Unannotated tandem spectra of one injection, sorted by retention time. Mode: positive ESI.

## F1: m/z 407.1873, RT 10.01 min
311.1617 ... 999
329.1747 ... 619
241.0848 ... 305
259.0984 ... 259
312.1582 ... 218
330.1776 ... 214
229.0834 ... 139
203.0714 ... 134
389.2024 ... 132
347.1863 ... 127
311.2483 ... 101
243.0988 ... 76
242.0866 ... 67
249.1108 ... 67
231.1210 ... 62
221.0817 ... 61
273.1027 ... 58
215.1233 ... 56

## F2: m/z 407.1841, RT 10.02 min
311.1634 ... 999
329.1754 ... 812
241.0847 ... 391
389.1922 ... 262
312.1634 ... 209
347.1785 ... 198
259.0941 ... 196
203.0659 ... 134
330.1727 ... 132
229.0827 ... 119
283.1746 ... 118
221.0831 ... 102
255.0999 ... 102
242.0964 ... 94
285.1788 ... 88
390.2037 ... 75
243.0983 ... 71
95.0878 ... 68
244.1262 ... 67
69.0731 ... 58
299.2224 ... 54
215.1067 ... 52
282.1827 ... 50
123.1190 ... 49
265.1879 ... 49
207.0588 ... 46
219.0961 ... 46
249.1098 ... 46
265.1469 ... 46
231.1535 ... 45
273.1073 ... 45
233.0831 ... 44
293.1589 ... 44
314.2391 ... 44
71.0476 ... 42

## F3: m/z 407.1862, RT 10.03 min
311.1648 ... 999
329.1731 ... 944
241.0847 ... 551
389.1938 ... 415
312.1744 ... 268
259.0980 ... 261
330.1783 ... 219
347.1801 ... 161
242.0881 ... 132
221.0862 ... 124
255.1415 ... 106
243.1010 ... 103
285.1941 ... 103
203.0695 ... 100
255.1055 ... 99
229.0853 ... 95
390.1912 ... 94
231.1060 ... 87
273.1134 ... 86
260.1026 ... 76
227.1275 ... 75
274.1126 ... 68
229.1176 ... 67
331.1880 ... 60
340.2758 ... 60
265.1714 ... 58
187.0715 ... 55
235.1605 ... 54
201.1160 ... 53
275.1148 ... 52
283.1722 ... 51
233.0780 ... 51
228.1000 ... 47
197.0838 ... 46
227.0675 ... 45
250.1156 ... 45

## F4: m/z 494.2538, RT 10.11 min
86.0589 ... 999
104.0697 ... 622
221.0832 ... 538
313.1801 ... 528
331.1844 ... 443
87.0418 ... 195
287.1963 ... 175
203.0732 ... 174
476.2535 ... 174
477.2747 ... 146
434.2411 ... 139
229.0921 ... 136
373.1968 ... 133
332.1931 ... 125
87.0616 ... 113
275.0689 ... 100
99.0829 ... 95
314.1925 ... 85
244.1072 ... 80

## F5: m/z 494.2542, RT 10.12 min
86.0597 ... 999
104.0707 ... 521
313.1820 ... 383
221.0809 ... 334
331.1870 ... 229
476.2701 ... 212
203.0733 ... 153
87.0415 ... 135
287.1995 ... 101
373.2422 ... 95
247.1025 ... 89
332.2127 ... 84
314.1934 ... 77
105.0741 ... 71
257.1215 ... 68
477.2743 ... 66
189.0583 ... 62
104.1233 ... 57
204.0736 ... 57
434.2670 ... 57
275.2103 ... 54
287.2493 ... 54
109.1013 ... 52
391.2202 ... 51
416.2439 ... 50
105.1178 ... 49
207.0670 ... 49

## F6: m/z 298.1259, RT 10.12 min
177.0544 ... 999
105.0705 ... 570
145.0282 ... 526
117.0399 ... 125
286.0351 ... 125
178.0586 ... 95
151.0779 ... 66
106.0795 ... 61
149.0597 ... 53

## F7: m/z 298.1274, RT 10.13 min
177.0548 ... 999
145.0281 ... 548
105.0705 ... 331
178.0587 ... 105
117.0383 ... 65
146.0328 ... 51
286.0433 ... 51
103.0538 ... 42
164.0765 ... 42
144.0681 ... 40
89.0377 ... 39
118.0356 ... 36
149.0563 ... 35

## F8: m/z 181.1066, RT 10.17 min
107.0855 ... 999
93.0692 ... 961
135.1158 ... 470
121.1015 ... 384
79.0530 ... 371
95.0857 ... 353
81.0691 ... 319
105.0713 ... 316
91.0528 ... 285
163.1118 ... 275
119.0848 ... 246
121.0656 ... 225
77.0362 ... 195
145.1018 ... 193
69.0695 ... 145
97.0642 ... 126
108.0863 ... 122
67.0553 ... 112
130.0762 ... 104
139.0765 ... 100
111.0440 ... 98
69.0312 ... 93
109.0996 ... 88
83.0832 ... 87
94.0710 ... 80
83.0493 ... 78
125.0602 ... 73
92.0600 ... 68
111.0812 ... 63
135.0801 ... 62
123.0804 ... 58
136.1206 ... 55
148.0898 ... 48
59.0480 ... 42
147.0707 ... 40
96.0899 ... 39

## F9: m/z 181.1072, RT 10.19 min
107.0859 ... 999
135.1161 ... 637
93.0703 ... 615
121.1009 ... 436
91.0539 ... 401
79.0543 ... 374
95.0843 ... 294
105.0691 ... 290
163.1122 ... 278
81.0685 ... 227
145.1000 ... 169
119.0840 ... 154
67.0541 ... 133
69.0704 ... 127
121.0657 ... 115
139.0789 ... 99
117.0685 ... 97
136.1210 ... 90
97.0667 ... 88
77.0395 ... 83
108.0896 ... 82
111.0446 ... 72
107.0463 ... 59
109.1011 ... 59
83.0502 ... 57
106.0757 ... 51
111.0799 ... 51
94.0736 ... 50
69.0322 ... 47
81.0461 ... 47
80.0560 ... 46
148.0878 ... 45
120.0898 ... 44
146.1053 ... 40
164.1204 ... 40
125.0610 ... 36

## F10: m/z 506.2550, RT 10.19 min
116.0709 ... 999
70.0645 ... 622
488.2598 ... 416
203.1766 ... 247
428.2446 ... 186
221.2226 ... 136
204.1749 ... 134
489.2600 ... 133
313.1851 ... 115
331.1847 ... 109
105.0823 ... 106
145.0509 ... 102
163.0467 ... 95
446.2795 ... 91
217.1275 ... 90

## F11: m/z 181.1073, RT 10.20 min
107.0855 ... 999
93.0712 ... 763
121.1009 ... 618
135.1161 ... 615
91.0540 ... 387
79.0528 ... 319
105.0677 ... 318
95.0852 ... 308
81.0685 ... 246
119.0840 ... 217
121.0642 ... 208
163.1104 ... 198
77.0384 ... 139
145.0999 ... 130
139.0730 ... 130
136.1186 ... 128
111.0424 ... 103
97.0666 ... 79
69.0714 ... 78
108.0898 ... 69
67.0545 ... 68
94.0738 ... 59
130.0785 ... 57
111.0757 ... 56
122.1027 ... 56
123.0778 ... 54
107.0473 ... 49
109.0994 ... 44
106.0772 ... 43
125.0579 ... 43
65.0380 ... 39
117.0713 ... 38
59.0489 ... 35
83.0880 ... 34
80.0591 ... 33
69.0320 ... 30

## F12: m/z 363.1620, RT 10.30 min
327.1576 ... 999
121.0636 ... 899
109.1003 ... 684
219.0627 ... 637
97.1004 ... 455
345.1657 ... 348
69.0689 ... 346
217.0477 ... 346
147.0783 ... 316
281.1581 ... 315
328.1625 ... 291
231.0691 ... 290
135.0787 ... 279
175.1118 ... 275
201.0539 ... 199
189.0588 ... 184
67.0542 ... 179
231.1758 ... 173
171.0464 ... 166
217.0900 ... 165
147.1165 ... 159
161.0963 ... 158
309.1476 ... 157
271.0971 ... 154
207.0672 ... 153
203.0654 ... 146
81.0694 ... 144
191.0762 ... 139
95.0854 ... 129
257.0809 ... 127
83.0824 ... 125
253.1599 ... 125
213.1642 ... 125
221.0808 ... 125
299.1656 ... 117
243.1032 ... 114

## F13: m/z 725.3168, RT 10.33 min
345.1690 ... 999
363.1763 ... 480
346.1682 ... 130
364.1833 ... 109
327.1653 ... 64
421.8869 ... 33

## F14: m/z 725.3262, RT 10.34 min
345.1685 ... 999
363.1792 ... 652
346.1711 ... 191
327.1565 ... 111
364.1921 ... 84
347.1826 ... 40
327.2224 ... 39
343.2039 ... 36
404.8152 ... 31

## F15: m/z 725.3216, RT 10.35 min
345.1683 ... 999
363.1829 ... 587
346.1742 ... 199
364.1831 ... 112
327.1703 ... 54
345.2703 ... 40
347.1768 ... 26
213.0918 ... 26
327.3618 ... 25

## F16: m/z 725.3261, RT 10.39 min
345.1689 ... 999
363.1771 ... 677
346.1718 ... 188
364.1888 ... 92
327.1576 ... 52
389.2162 ... 32
345.3038 ... 28
413.8259 ... 27
365.1747 ... 25
356.2433 ... 24

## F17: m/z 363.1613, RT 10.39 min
327.1565 ... 999
121.0638 ... 819
109.0998 ... 584
219.0659 ... 428
69.0691 ... 414
231.0648 ... 350
147.0789 ... 331
97.1004 ... 302
217.0473 ... 296
175.1115 ... 287
135.0783 ... 283
281.1496 ... 280
345.1703 ... 245
328.1625 ... 237
161.0937 ... 211
231.1746 ... 182
95.0842 ... 161
147.1159 ... 157
189.1256 ... 146
83.0852 ... 145
299.1594 ... 138
271.0961 ... 134
105.0700 ... 132
171.0442 ... 132
149.0973 ... 120
67.0546 ... 119
243.0902 ... 115
93.0678 ... 112
213.1609 ... 100
220.0696 ... 95
215.0701 ... 93
81.0690 ... 91
253.1575 ... 88
245.0885 ... 85
347.1842 ... 76
229.0844 ... 74

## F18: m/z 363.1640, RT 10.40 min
327.1582 ... 999
121.0647 ... 949
219.0637 ... 554
109.1020 ... 459
97.1008 ... 415
281.1530 ... 415
217.0502 ... 377
69.0683 ... 374
175.1121 ... 351
345.1673 ... 345
231.0647 ... 313
135.0800 ... 282
147.0808 ... 218
161.0963 ... 209
328.1614 ... 208
243.1001 ... 197
147.1154 ... 184
231.1740 ... 182
95.0851 ... 175
83.0848 ... 166
149.0937 ... 143
271.0935 ... 140
67.0548 ... 131
203.1788 ... 128
299.1662 ... 125
93.0705 ... 123
215.0758 ... 115
245.0801 ... 114
203.0677 ... 109
189.0527 ... 107
171.0409 ... 104
213.1658 ... 102
91.0533 ... 96
243.0682 ... 94
81.0680 ... 93
107.0855 ... 88

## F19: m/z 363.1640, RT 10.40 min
327.1583 ... 999
121.0648 ... 824
219.0659 ... 490
69.0702 ... 457
175.1103 ... 455
109.1009 ... 452
217.0527 ... 360
97.1008 ... 344
231.0647 ... 344
147.0792 ... 314
281.1514 ... 310
345.1721 ... 298
135.0798 ... 286
231.1748 ... 178
67.0553 ... 177
147.1145 ... 167
171.0423 ... 150
328.1641 ... 150
271.0955 ... 148
95.0877 ... 131
243.1067 ... 130
213.1639 ... 126
203.0684 ... 122
119.0858 ... 117
257.0857 ... 114
237.0743 ... 110
282.1548 ... 107
122.0701 ... 106
245.0775 ... 101
119.0517 ... 100
161.0944 ... 100
253.1558 ... 100
179.0297 ... 99
149.0947 ... 99
81.0691 ... 98
133.1006 ... 96

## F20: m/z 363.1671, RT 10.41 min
327.1592 ... 999
121.0642 ... 980
219.0652 ... 717
109.1010 ... 661
217.0499 ... 493
281.1557 ... 483
97.1012 ... 417
345.1664 ... 398
231.0618 ... 376
135.0808 ... 372
69.0703 ... 338
161.0952 ... 319
175.1122 ... 308
147.0799 ... 299
328.1615 ... 288
231.1727 ... 264
271.0974 ... 228
147.1151 ... 217
347.1816 ... 204
95.0876 ... 196
299.1668 ... 196
243.1060 ... 186
67.0534 ... 184
203.0701 ... 181
203.1824 ... 177
83.0879 ... 162
253.1590 ... 160
179.0307 ... 148
243.0679 ... 148
171.0422 ... 147
105.0705 ... 141
163.1056 ... 140
229.0839 ... 139
309.1506 ... 135
107.0837 ... 132
149.0975 ... 131

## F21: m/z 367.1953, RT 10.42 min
331.1905 ... 999
221.0789 ... 963
203.0708 ... 787
313.1795 ... 680
347.1851 ... 276
219.0631 ... 225
348.1855 ... 192
332.1889 ... 184
314.1774 ... 175
189.0571 ... 158
207.0693 ... 136
257.1121 ... 127
109.1010 ... 125
163.0415 ... 122
244.0962 ... 121
217.1124 ... 119
222.0850 ... 119
231.0943 ... 111
330.1757 ... 111
229.0857 ... 110
177.0890 ... 102
329.1619 ... 95
287.1888 ... 93
217.0859 ... 92
201.0516 ... 89
105.0701 ... 88
204.0770 ... 84
215.0730 ... 84
205.0851 ... 82
182.0630 ... 78
332.2493 ... 78
348.2889 ... 73
185.0946 ... 72
230.0857 ... 71
101.0745 ... 69
257.1580 ... 67

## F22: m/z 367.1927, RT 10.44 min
203.0710 ... 999
331.1907 ... 863
221.0799 ... 829
313.1790 ... 774
207.0651 ... 308
347.1840 ... 294
189.0545 ... 232
201.0520 ... 226
314.1808 ... 224
219.0666 ... 177
229.0833 ... 161
222.0809 ... 147
332.1943 ... 145
231.1378 ... 124
217.0864 ... 121
348.1965 ... 121
231.1002 ... 109
205.0826 ... 108
181.0524 ... 97
243.1002 ... 97
235.0931 ... 93
257.1158 ... 91
215.0694 ... 80
177.0882 ... 75
217.1206 ... 75
287.1977 ... 72
204.0796 ... 71
69.0697 ... 70
233.0857 ... 66
285.1844 ... 62
187.0371 ... 61
163.0833 ... 60
163.0375 ... 58
109.0978 ... 57
271.1347 ... 56
230.0871 ... 55

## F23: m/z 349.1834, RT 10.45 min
203.0685 ... 999
331.1884 ... 526
221.0821 ... 458
313.1759 ... 455
189.0555 ... 309
163.0378 ... 263
332.1922 ... 182
201.0562 ... 174
217.0834 ... 167
69.0681 ... 157
165.0540 ... 131
207.0625 ... 131
217.1204 ... 117
181.0510 ... 105
205.0812 ... 105
215.1127 ... 102
243.0996 ... 102
257.1136 ... 100
329.1720 ... 99
219.0727 ... 96
229.1319 ... 87
204.0743 ... 73
109.1005 ... 71
177.0927 ... 69
347.2023 ... 69
190.0523 ... 68
247.1052 ... 68
222.0824 ... 67
149.0241 ... 66
314.1782 ... 65
229.0858 ... 64
175.0739 ... 63
215.0658 ... 63
271.1199 ... 57
145.0699 ... 56
191.0710 ... 56

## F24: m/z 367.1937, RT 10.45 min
203.0701 ... 999
221.0802 ... 955
313.1803 ... 869
331.1900 ... 782
347.1819 ... 406
189.0531 ... 245
348.1843 ... 235
207.0650 ... 201
314.1779 ... 199
219.0670 ... 181
222.0873 ... 163
332.1978 ... 159
181.0495 ... 154
229.0871 ... 150
257.1145 ... 149
201.0543 ... 146
204.0716 ... 145
69.0688 ... 141
163.0404 ... 126
231.1015 ... 117
329.1762 ... 106
205.0805 ... 99
235.0953 ... 95
109.1022 ... 74
81.0676 ... 72
95.0872 ... 69
220.0672 ... 68
217.0864 ... 67
348.2356 ... 67
229.1199 ... 64
215.0658 ... 63
349.1973 ... 63
287.2119 ... 61
243.1071 ... 60
163.0742 ... 57
233.0792 ... 56

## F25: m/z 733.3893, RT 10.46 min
349.2015 ... 999
331.1882 ... 557
367.2085 ... 361
350.2025 ... 205
221.0820 ... 111
332.1936 ... 108
368.2122 ... 77
313.1830 ... 27
207.0636 ... 24
351.2057 ... 22
365.1976 ... 21
222.0836 ... 20

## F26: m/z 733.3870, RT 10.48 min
349.2001 ... 999
331.1899 ... 549
367.2115 ... 329
350.2039 ... 225
221.0826 ... 110
332.1936 ... 109
368.2155 ... 64
365.1958 ... 40
313.1800 ... 22

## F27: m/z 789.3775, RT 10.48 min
349.1998 ... 999
331.1881 ... 565
367.2084 ... 382
319.1879 ... 293
350.2050 ... 280
332.1939 ... 156
113.0960 ... 107
221.0831 ... 90
320.1908 ... 81
368.2148 ... 68
301.1931 ... 65
95.0843 ... 64
379.2099 ... 51
313.1760 ... 46
347.1893 ... 45
363.1828 ... 31
369.2188 ... 31
351.2919 ... 29
405.1895 ... 28
333.2125 ... 27
349.3703 ... 27
351.2078 ... 26
380.2101 ... 26
675.3841 ... 25
109.1027 ... 25

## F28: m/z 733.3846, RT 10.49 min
349.2000 ... 999
331.1889 ... 523
367.2102 ... 385
350.2035 ... 231
221.0811 ... 100
332.1939 ... 96
368.2122 ... 69
351.2015 ... 31
313.1823 ... 30
365.1903 ... 24
222.0808 ... 21
181.0531 ... 21

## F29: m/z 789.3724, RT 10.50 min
349.2024 ... 999
331.1874 ... 643
367.2117 ... 402
350.2048 ... 274
319.1899 ... 267
113.0944 ... 173
332.1919 ... 163
368.2176 ... 92
351.2010 ... 76
320.1905 ... 75
313.1775 ... 69
405.1945 ... 64
221.0813 ... 61
221.1151 ... 52
287.1885 ... 43
222.0873 ... 38
379.1980 ... 38
363.1861 ... 37
347.1847 ... 34
423.1874 ... 33
95.0861 ... 29
301.1840 ... 28
219.1033 ... 28
351.2436 ... 28
369.2215 ... 26
330.1840 ... 26
597.9324 ... 26

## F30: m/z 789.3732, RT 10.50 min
349.2029 ... 999
331.1880 ... 633
367.2124 ... 461
319.1883 ... 339
350.1953 ... 307
113.0964 ... 198
332.1915 ... 160
221.0800 ... 95
405.1873 ... 71
181.0437 ... 66
320.2018 ... 63
95.0859 ... 61
207.0734 ... 47
351.2032 ... 40
406.2053 ... 38
387.3356 ... 36
347.1776 ... 35
345.1945 ... 35
313.1780 ... 34
348.1887 ... 34
346.1710 ... 33
317.2090 ... 31
345.1573 ... 30
368.2229 ... 30
423.2062 ... 28
363.1852 ... 28
185.0765 ... 27
287.2212 ... 26

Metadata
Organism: Eremophila lehmanniana
Mass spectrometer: micrOTOF-Q II
Study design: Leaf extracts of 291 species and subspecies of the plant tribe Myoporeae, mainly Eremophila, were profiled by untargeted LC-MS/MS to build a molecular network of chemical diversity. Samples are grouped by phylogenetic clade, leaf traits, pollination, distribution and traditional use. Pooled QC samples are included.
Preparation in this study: Leaf material extracted (weight normalised), 50% acetonitrile extract, LC-MS/MS on micrOTOF-Q II, used for feature-based molecular networking.
Material: leaf extract
Phylogenetic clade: h14
Setting: southwestern temperate
Dataset: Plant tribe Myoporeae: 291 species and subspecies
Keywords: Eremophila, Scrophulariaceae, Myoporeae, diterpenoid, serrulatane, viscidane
